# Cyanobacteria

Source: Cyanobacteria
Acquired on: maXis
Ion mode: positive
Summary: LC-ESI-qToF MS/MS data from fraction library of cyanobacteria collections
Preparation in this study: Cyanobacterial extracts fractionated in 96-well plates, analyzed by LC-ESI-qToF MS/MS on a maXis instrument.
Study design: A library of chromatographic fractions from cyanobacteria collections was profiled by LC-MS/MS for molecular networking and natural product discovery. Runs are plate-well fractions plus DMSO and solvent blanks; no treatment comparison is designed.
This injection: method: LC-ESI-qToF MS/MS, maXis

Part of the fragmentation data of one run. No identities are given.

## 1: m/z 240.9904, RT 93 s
**+++, > 30 %** 180.9844, 162.9725
**++, 5–30 %** 220.0880, 219.1116, 209.1015, 204.0051, 203.0909, 202.9633, 198.9936, 197.9679, 197.0199, 195.1334, 182.9768, 180.9408, 169.9273, 165.0548, 164.9684, 163.9755, 162.9473, 158.9459, 146.0112, 134.9779, 133.0831, 119.1457, 109.1033, 71.8924
**+, ≤ 5 %** 181.9916, 169.0281

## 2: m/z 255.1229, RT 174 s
**+++, > 30 %** 255.1197
**++, 5–30 %** 248.1229, 238.0677, 235.2330, 230.0968, 229.0995, 225.0719, 218.0873, 215.0329, 213.9255, 210.1556, 208.0291, 207.0630, 199.0554, 198.0683, 197.9753, 194.0809, 183.0828, 182.0208, 178.9437, 164.9548, 155.0311, 151.1091, 141.1680, 137.0664, 130.0290, 122.0585, 119.0847

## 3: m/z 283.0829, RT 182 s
**+++, > 30 %** 283.0790, 239.0870
**++, 5–30 %** 281.1794, 281.1407, 281.1052, 265.0989, 264.0858, 257.1245, 251.9969, 249.0865, 241.0947, 238.9839, 237.0865, 202.9263, 198.0126, 183.0265, 180.9861, 171.1121, 167.9743, 162.9700, 154.9421, 139.0037, 134.1089, 128.0602, 126.0615, 111.0491, 109.8820, 104.9408

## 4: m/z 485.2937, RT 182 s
**+++, > 30 %** 485.2908, 471.2939, 470.2855, 461.2006, 447.7571, 432.9997, 423.2619, 411.1335, 403.1591, 393.1885, 363.9536, 341.0685, 331.0840, 327.0950, 300.8145, 293.2080, 289.0927, 283.0693, 265.0989, 255.1277, 243.0619, 237.1478, 222.1174, 151.0580, 149.0931, 140.0686, 134.9791, 124.0498

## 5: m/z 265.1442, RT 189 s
**+++, > 30 %** 265.1418, 263.1259
**++, 5–30 %** 263.1600, 245.1492, 240.9475, 228.9880, 227.9142, 217.0778, 213.9897, 212.2641, 212.0525, 205.0465, 199.9860, 196.1771, 192.0544, 189.0984, 186.0838, 180.0263, 176.0488, 173.0569, 172.9548, 169.9842, 167.1526, 163.0818, 147.0469, 146.1073, 135.0785, 129.0924

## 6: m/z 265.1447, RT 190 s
**+++, > 30 %** 265.1417
**++, 5–30 %** 263.1251
**+, ≤ 5 %** 263.1904, 262.1358, 244.7740, 238.1046, 236.9729, 227.1125, 220.0430, 205.1574, 201.0961, 198.9751, 198.1215, 194.9718, 187.0732, 186.0756, 185.0347, 180.0715, 168.0695, 165.0928, 162.9723, 162.0540, 154.0588, 148.9933, 139.0387, 133.0617, 129.0528, 125.0224

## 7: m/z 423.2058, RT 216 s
**+++, > 30 %** 423.2002
**++, 5–30 %** 400.1435, 385.0896, 351.1412, 351.0293, 340.0361, 295.1599, 288.9191, 255.1686, 229.0780, 207.1746, 179.9860, 161.0574, 123.0035, 105.0324

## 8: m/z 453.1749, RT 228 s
**+++, > 30 %** 451.2741, 438.1978, 372.1448, 367.8921, 362.0679, 358.8150, 351.2150, 351.0957, 342.1191, 339.0416, 323.1182, 313.1730, 299.1624, 295.0874, 278.1633, 273.2039, 268.7326, 260.9894, 221.1093, 218.0838, 215.0849, 213.1340, 211.0589, 207.1054, 199.1026, 147.0415, 97.0661

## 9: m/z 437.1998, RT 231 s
**+++, > 30 %** 437.1943
**++, 5–30 %** 435.2276, 415.1690, 414.1317, 396.8339, 394.9018, 373.1786, 359.1245, 358.1221, 355.1308, 349.1411, 340.1310, 322.1284, 275.1681, 273.8723, 248.0724, 247.0423, 237.1502, 217.0776, 211.0707, 206.8794, 194.1554, 158.9704, 137.1001, 132.9816, 107.9689, 77.9875, 65.9623

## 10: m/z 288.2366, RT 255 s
**+++, > 30 %** 288.2325
**++, 5–30 %** 286.3081, 286.1486, 273.2166, 262.9766, 250.0223, 246.1451, 223.1616, 220.9363, 216.9332, 210.9522, 209.9271, 208.1376, 201.0786, 176.1485, 175.1438, 173.1295, 170.9969, 170.0899, 164.9824, 164.0635, 160.1314, 151.0426, 145.1030, 141.0849, 131.0831
**+, ≤ 5 %** 247.1327, 240.9836

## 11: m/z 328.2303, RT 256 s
**+++, > 30 %** 326.3447, 326.2353, 326.0895, 325.0985, 323.8081, 313.1827, 303.2958, 291.8821, 286.2860, 285.2801, 277.1802, 268.2689, 266.2194, 264.1811, 261.1302, 251.1598, 247.9649, 243.1348, 239.8691, 227.0634, 208.1371, 199.1105, 176.9783, 161.0970, 159.1279, 110.0691, 102.9842, 100.9986

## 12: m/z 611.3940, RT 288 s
**+++, > 30 %** 343.1774, 325.1686, 307.1585, 247.0847, 229.0747, 211.0628
**++, 5–30 %** 479.2671, 383.1722, 344.1850, 341.1669, 326.1744, 325.2384, 325.0960, 324.1341, 323.1246, 308.1613, 259.0810, 245.0812, 243.0900, 230.0791, 219.0688, 217.0741, 212.0641, 199.0664, 193.0528, 189.0809, 183.0792, 80.9515

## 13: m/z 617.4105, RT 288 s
**+++, > 30 %** 331.1867
**++, 5–30 %** 499.1892, 434.2609, 359.2177, 349.1639, 346.1754, 333.2584, 333.2025, 332.1917, 329.2048, 329.1642, 313.1760, 309.2074, 279.1459, 248.0402, 235.0854, 233.0625, 229.0766, 217.0832, 212.0715, 211.0671, 207.0963, 198.0281, 188.0797, 159.0376, 145.0441, 145.0243, 103.9822

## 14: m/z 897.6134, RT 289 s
**+++, > 30 %** 612.3912, 611.3827, 343.1795, 325.1689, 307.1577, 247.0851, 229.0750, 211.0642
**++, 5–30 %** 617.3962, 613.3861, 595.3583, 575.3617, 480.2767, 479.2661, 467.2674, 383.1716, 361.1872, 341.1613, 329.1669, 326.1712, 313.1759, 308.1613, 261.0988, 258.0779, 225.0748, 217.0752, 212.0640, 199.0633

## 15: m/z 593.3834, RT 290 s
**+++, > 30 %** 309.2037
**++, 5–30 %** 325.1622, 310.2051, 307.1585, 208.1008, 207.0976, 155.1051, 149.0919
**+, ≤ 5 %** 481.2772, 479.2815, 421.1534, 383.1726, 348.1850, 343.1808, 328.1807, 325.2277, 311.2111, 308.1619, 307.2490, 291.1886, 233.2005, 211.0654, 197.9217, 192.1000, 188.8811, 166.0906, 150.0924, 118.8692

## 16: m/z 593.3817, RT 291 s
**+++, > 30 %** 309.2037, 207.1000
**++, 5–30 %** 479.2765, 343.1792, 325.1712, 310.2074, 307.1621, 291.1904, 276.2014, 233.1824, 229.0771, 208.1055, 194.1022, 149.0968
**+, ≤ 5 %** 449.4319, 449.1282, 326.3701, 325.2281, 292.1033, 289.0766, 283.0964, 271.2596, 257.1102, 251.2095, 211.0623, 195.1044, 140.0701, 111.0778

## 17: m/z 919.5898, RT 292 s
**+++, > 30 %** 755.3711, 639.3868, 635.3810, 626.4407, 599.6829, 575.3596, 541.2784, 535.2162, 527.0671, 513.2702, 509.2477, 505.1380, 501.2501, 479.3084, 400.9940, 398.1737, 343.1855, 340.1043, 331.1526, 325.1668, 309.1916, 307.1584, 279.1061, 247.0859, 229.0800, 211.0643, 195.0987, 192.9782

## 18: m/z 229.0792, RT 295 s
**+++, > 30 %** 229.0759, 211.0632
**++, 5–30 %** 227.0998, 217.0740, 214.0616, 213.0757, 212.2081, 209.1004, 201.0772, 199.0679, 197.0455, 196.1010, 195.1352, 183.0625, 181.0978, 181.0525, 171.0316, 170.0650, 166.0499, 165.0590, 163.0391, 161.0645, 146.9184, 145.9591, 145.9335, 131.0881, 103.0127, 94.0780

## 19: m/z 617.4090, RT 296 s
**+++, > 30 %** 331.1852, 229.0804
**++, 5–30 %** 509.0913, 361.2389, 349.1592, 334.2078, 333.2030, 332.1880, 326.1333, 315.2055, 313.1736, 309.1970, 309.1046, 305.2090, 287.1659, 285.1463, 269.2449, 251.0837, 247.1232, 247.0826, 233.0697, 230.0837, 217.0796, 207.0989, 206.1299, 200.0765, 187.0726, 157.0989

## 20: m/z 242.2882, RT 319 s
**+++, > 30 %** 242.2844
**++, 5–30 %** 240.1624, 236.0382, 215.0405, 200.9257, 190.9955, 186.9252, 183.8986, 180.9876, 178.0016, 169.0970, 162.9816, 148.0830, 137.1275, 136.9202

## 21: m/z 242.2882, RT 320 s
**+++, > 30 %** 240.1188, 225.0829, 225.0378, 223.0629, 206.0351, 203.0922, 201.1175, 201.0696, 196.0197, 187.0694, 166.9945, 162.9724, 159.0877, 159.0626, 146.9398, 107.0853, 63.9445

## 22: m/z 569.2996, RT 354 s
**+++, > 30 %** 569.2921
**++, 5–30 %** 522.8189, 492.1505, 451.2363, 413.1276, 379.7070, 366.1689, 351.1842, 342.1596, 341.1509, 341.1223, 316.2230, 313.2188, 279.1599, 278.2164, 275.1777, 263.1299, 252.9667, 252.1274, 251.1199, 242.1094, 241.1107, 223.0910, 211.0156, 199.0970, 155.9736
**+, ≤ 5 %** 567.2084, 286.1386

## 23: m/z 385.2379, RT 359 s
**+++, > 30 %** 385.2350, 137.0576
**++, 5–30 %** 383.2466, 383.2133, 365.0160, 364.1976, 337.2029, 319.2097, 315.1482, 299.1212, 269.1087, 264.1300, 253.1345, 252.1237, 237.1216, 226.1593, 215.0865, 215.0586, 195.1019, 193.1166, 183.0972, 167.0619, 156.1352, 150.1002, 149.0964, 141.0551, 110.0736, 108.0557

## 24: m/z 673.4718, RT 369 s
**+++, > 30 %** 360.2202, 359.2173
**++, 5–30 %** 578.1514, 575.2173, 492.1768, 361.2261, 342.2126, 341.2086, 338.2339, 337.2311, 336.2223, 336.1967, 313.2221, 293.0739, 271.1486, 257.1109, 245.1120, 243.0858, 232.1386, 231.0968, 216.1133, 215.1069, 211.1774, 191.0686, 187.0717, 173.0526, 145.0226, 116.9915

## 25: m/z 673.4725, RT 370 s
**+++, > 30 %** 359.2180
**++, 5–30 %** 375.1911, 361.2209, 360.2200, 357.1968, 357.1510, 341.2052, 337.2341, 275.1151, 257.1125, 246.1156, 245.1096, 243.0889, 235.1316, 231.0977, 191.0674
**+, ≤ 5 %** 671.2602, 558.3101, 443.2193, 412.0565, 359.1330, 306.2426, 258.1145, 253.0551, 248.1004, 192.0714, 173.0511, 59.0226

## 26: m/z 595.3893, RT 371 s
**+++, > 30 %** 595.3823
**++, 5–30 %** 593.4771, 575.0602, 518.4781, 509.2664, 483.1204, 424.1779, 367.2054, 364.1384, 357.2186, 354.9805, 353.2168, 347.1804, 325.2932, 310.9198, 303.1823, 286.3003, 275.1084, 262.1062, 261.1438, 257.0980, 240.0949, 239.0938, 212.0662, 186.0888, 166.1013, 147.1236, 127.0371

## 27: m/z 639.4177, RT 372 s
**+++, > 30 %** 555.2994, 551.0544, 425.1451, 371.2142, 361.1971, 359.2105, 337.2323, 335.1807, 328.0081, 327.2193, 323.2115, 322.2083, 321.2307, 320.2162, 303.1992, 299.1983, 258.1133, 257.1087, 249.1481, 239.1624, 239.1181, 237.0822, 235.1284, 221.1147, 213.1117, 199.0883, 183.1548, 169.0843

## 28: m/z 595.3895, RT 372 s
**+++, > 30 %** 595.3806
**++, 5–30 %** 593.4849, 565.1575, 559.8668, 558.4598, 556.2893, 551.1104, 535.3184, 523.2780, 510.2805, 509.2680, 377.2637, 366.2332, 365.1106, 353.1827, 324.2527, 309.2164, 298.8937, 297.2343, 282.0961, 268.9444, 247.1325, 243.1165, 223.0931, 214.1197, 187.7944, 174.1336, 147.1194

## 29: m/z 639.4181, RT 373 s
**+++, > 30 %** 637.3503, 635.4527, 616.4249, 599.8288, 599.1028, 583.9304, 560.2051, 541.8895, 453.8044, 450.2927, 377.2052, 371.2064, 361.2269, 359.2213, 353.2009, 348.1738, 343.1496, 319.2339, 269.9566, 257.1114, 254.1131, 251.0958, 199.1021, 186.0832, 183.1034, 183.0361, 164.0453, 158.9673

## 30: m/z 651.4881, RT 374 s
**+++, > 30 %** 337.2337, 235.1292
**++, 5–30 %** 535.3269, 492.3215, 433.1501, 404.1521, 395.2247, 343.7913, 341.2068, 338.2379, 337.2998, 320.2158, 319.2239, 315.2145, 292.2392, 262.1535, 233.1033, 229.0769, 223.1373, 195.0959, 177.1255, 149.0932, 109.0277
**+, ≤ 5 %** 554.1972, 540.3295, 507.3303, 342.2176, 314.1696

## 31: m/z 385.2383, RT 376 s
**+++, > 30 %** 367.2203, 344.8332, 309.2076, 287.2502, 271.1747, 271.1159, 269.1044, 259.1439, 258.1653, 253.1184, 247.0856, 243.0797, 239.1212, 237.1070, 222.2765, 219.1002, 218.1365, 195.0962, 183.1064, 171.1139, 171.0697, 161.9673, 153.0538, 149.0925, 141.0545, 139.0358, 137.0615, 125.0148

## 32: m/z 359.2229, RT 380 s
**+++, > 30 %** 341.2065, 229.0805, 217.0811, 151.0368, 103.9830
**++, 5–30 %** 357.1455, 357.0722, 353.1994, 351.0349, 342.2076, 336.1936, 278.0773, 258.1161, 257.1365, 257.1088, 245.1169, 243.0974, 233.1193, 216.1165, 205.0863, 197.0890, 188.0766, 187.0689, 179.1032, 169.0795, 152.0434, 145.0229, 107.8800

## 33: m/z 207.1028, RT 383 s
**+++, > 30 %** 207.1000, 199.0616, 195.1129, 186.1082, 177.1044, 168.0975, 151.0736
**++, 5–30 %** 193.0440, 190.1635, 189.0455, 186.1645, 181.0528, 173.1149, 168.1695, 167.0951, 164.1126, 162.1369, 157.0183, 155.1086, 140.0649, 138.0801, 132.9974, 130.0458, 128.0595, 105.0259, 95.0843, 93.0704, 91.0529

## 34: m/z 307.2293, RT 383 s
**+++, > 30 %** 305.2643, 305.1612, 302.1086, 287.1022, 283.1519, 276.9561, 263.1313, 240.8135, 236.1761, 215.0612, 200.1454, 179.0175, 149.0923, 107.0814
**++, 5–30 %** 305.2383, 284.1489, 259.8971, 259.7624, 221.1534, 155.1073, 140.1126, 137.0555, 110.0296, 63.0945

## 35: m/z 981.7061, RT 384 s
**+++, > 30 %** 668.4453, 667.4437, 507.2957, 383.1717, 371.2095, 353.1994, 335.1889, 229.0751, 211.0643
**++, 5–30 %** 673.4614, 669.4503, 631.4269, 509.2994, 508.3023, 395.1719, 394.1637, 372.2155, 359.2185, 354.2022, 351.1872, 341.2035, 336.1929, 247.0837, 241.0724, 230.0785, 227.0587, 223.0630, 197.0443

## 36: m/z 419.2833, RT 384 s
**+++, > 30 %** 400.4764, 390.1186, 386.2841, 375.1755, 359.2123, 346.0980, 341.2028, 339.2361, 338.2383, 337.2351, 330.1198, 320.2518, 319.2236, 317.1433, 305.1531, 277.1648, 259.0861, 257.1710, 247.0792, 233.1035, 229.0821, 208.1043, 207.0961, 200.0975
**++, 5–30 %** 301.2618, 299.2791, 252.0714, 87.0217

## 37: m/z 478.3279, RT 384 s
**+++, > 30 %** 478.3210
**++, 5–30 %** 451.2819, 449.2777, 437.4852, 435.2538, 434.2684, 398.1303, 377.1902, 369.1971, 367.1400, 355.1295, 353.2015, 335.1911, 334.1744, 320.2126, 307.1656, 269.0063, 263.2281, 251.0804, 248.1345, 229.0811, 222.1399, 214.0352, 211.0657, 207.1022, 184.1445, 147.1161, 110.1027

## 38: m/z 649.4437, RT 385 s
**+++, > 30 %** 337.2350, 207.0990
**++, 5–30 %** 338.2382, 319.2214, 208.1022
**+, ≤ 5 %** 649.4477, 371.2125, 353.2028, 339.2423, 336.1963, 335.1902, 235.1300, 229.0734, 211.0636, 155.1093

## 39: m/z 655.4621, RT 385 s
**+++, > 30 %** 341.2047, 338.2373, 337.2331, 207.0989
**++, 5–30 %** 529.0297, 404.1769, 373.2357, 347.2421, 339.2428, 320.2386, 319.3090, 319.2251, 299.8821, 297.0870, 265.0556, 262.1156, 237.1345, 231.0937, 210.1203, 208.2122, 208.1017, 174.0340, 165.0923, 158.1983, 149.0608, 144.9927, 131.0859
**+, ≤ 5 %** 589.0060

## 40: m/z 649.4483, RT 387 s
**+++, > 30 %** 337.2357
**++, 5–30 %** 649.4508, 647.3827, 631.4181, 615.9236, 583.8558, 533.5350, 517.1974, 508.3069, 507.2993, 404.1177, 374.1559, 372.1981, 371.2059, 364.1465, 353.1971, 338.2390, 336.1920, 335.1941, 332.2212, 331.2209, 319.2201, 211.0679, 208.1022, 207.0993, 185.0508, 177.1256, 158.9632

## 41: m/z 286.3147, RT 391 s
**+++, > 30 %** 286.3105
**++, 5–30 %** 284.3272, 284.2962, 277.9807, 259.1600, 247.2014, 220.9361, 209.1925, 206.0842, 162.0687, 147.1211, 144.1051, 136.0789, 113.0688
**+, ≤ 5 %** 283.1671, 268.2988, 241.1627, 146.1161, 141.0636, 139.1063

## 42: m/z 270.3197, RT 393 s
**+++, > 30 %** 270.3160
**++, 5–30 %** 191.1779
**+, ≤ 5 %** 259.8751, 253.1535, 227.0970, 221.1537, 217.0946, 210.1983, 209.1911, 181.0230, 179.1110, 167.9917, 156.9818, 155.1100, 155.0728, 149.1314, 143.1012, 140.1128, 139.1141, 139.0783, 138.9422, 127.1470, 115.0773, 111.0801, 110.1049, 109.1043, 101.9491, 50.9759

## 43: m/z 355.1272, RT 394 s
**+++, > 30 %** 353.2579, 353.2280, 352.2502, 337.2121, 335.1906, 321.2430, 307.1844, 302.1702, 295.8845, 289.1796, 288.9198, 285.1558, 284.1584, 283.1620, 274.1224, 269.1308, 265.1413, 261.0698, 258.2799, 254.1487, 245.1164, 234.9304, 220.0985, 213.0788, 205.0771, 179.1110, 144.9904, 115.0069

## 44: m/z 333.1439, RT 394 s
**+++, > 30 %** 333.1389, 331.2225
**++, 5–30 %** 331.1206, 318.1145, 309.0978, 306.1210, 304.1131, 301.1794, 291.1762, 290.1177, 288.1248, 281.2451, 261.2402, 235.0646, 217.0850, 217.0477, 215.0897, 204.0834, 204.0553, 203.0900, 189.1716, 173.0982, 167.0696, 148.1294, 131.0837, 131.0677, 123.0386, 91.1272

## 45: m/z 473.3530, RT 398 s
**+++, > 30 %** 471.3263, 470.2816, 459.1660, 451.2056, 436.9815, 433.1380, 423.3250, 413.2320, 412.1809, 393.1705, 363.2837, 362.2338, 360.2217, 359.2274, 353.2049, 339.1472, 323.2106, 316.0314, 302.1258, 289.0267, 264.1554, 260.0927, 259.0988, 191.2131, 187.0805, 167.0719, 135.0546, 131.0310

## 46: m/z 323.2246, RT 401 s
**+++, > 30 %** 249.1447, 221.1141
**++, 5–30 %** 321.2021, 321.1283, 305.2484, 305.2091, 299.1378, 289.1824, 280.1977, 262.1508, 250.1497, 236.1699, 235.1347, 222.1148, 217.1176, 208.1433, 183.9662, 179.1014, 177.0500, 174.0968, 163.1088, 153.0890, 135.1356, 133.1006, 121.0597, 111.0422, 101.0847, 96.0140

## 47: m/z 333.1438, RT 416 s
**+++, > 30 %** 333.1393, 217.0885
**++, 5–30 %** 331.2544, 331.2169, 331.1215, 331.0327, 330.1137, 318.1181, 316.1095, 312.2095, 310.6608, 306.2083, 303.8797, 301.1385, 288.1152, 259.0774, 235.1749, 235.1344, 232.1092, 218.9638, 215.1787, 205.0889, 203.0827, 189.0708, 174.1473, 162.1350, 145.1009, 110.0655

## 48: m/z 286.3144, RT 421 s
**+++, > 30 %** 286.3111
**++, 5–30 %** 284.3315
**+, ≤ 5 %** 284.2927, 284.1431, 271.0673, 269.1377, 268.3057, 252.2081, 247.2395, 247.1832, 243.1575, 238.2702, 233.1893, 232.2907, 226.9834, 225.1284, 220.9423, 191.0679, 188.9120, 178.9888, 151.1432, 149.1316, 144.1030, 140.9977, 126.0970, 117.0671, 114.0955, 71.0057

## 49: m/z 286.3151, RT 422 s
**+++, > 30 %** 284.3343, 284.3020, 284.1871, 169.0566, 145.0172, 135.0853, 110.9212
**++, 5–30 %** 271.2414, 269.3341, 262.8711, 261.1060, 254.2097, 253.1008, 252.2085, 243.9747, 243.0959, 235.2043, 223.2040, 220.9325, 205.1946, 202.9063, 200.1520, 198.9404, 187.0815, 140.1109, 138.1275, 126.1017, 113.0988

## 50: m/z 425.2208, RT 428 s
**+++, > 30 %** 385.1880, 379.2617, 369.1456, 365.1912, 327.1915, 288.9279, 267.1694, 211.0997, 208.1293, 168.0203, 166.0957, 131.9670
**++, 5–30 %** 423.2559, 403.1741, 384.2852, 383.1860, 357.1438, 338.2254, 330.2400, 327.1482, 326.8387, 281.1320, 255.1747, 237.1564, 220.9380, 171.0622, 162.8883, 125.0600

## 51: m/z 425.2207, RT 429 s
**+++, > 30 %** 425.2152
**++, 5–30 %** 423.2558, 404.3016, 379.2268, 362.1364, 360.0189, 359.2227, 353.2658, 327.2129, 288.9274, 215.0948, 211.0937, 203.0023, 197.0845, 183.1014, 181.0151, 111.9250
**+, ≤ 5 %** 399.2359, 386.2029, 370.1517, 354.9321, 353.2321, 311.1517, 310.8113, 310.6920, 263.1222, 148.0448, 141.0898
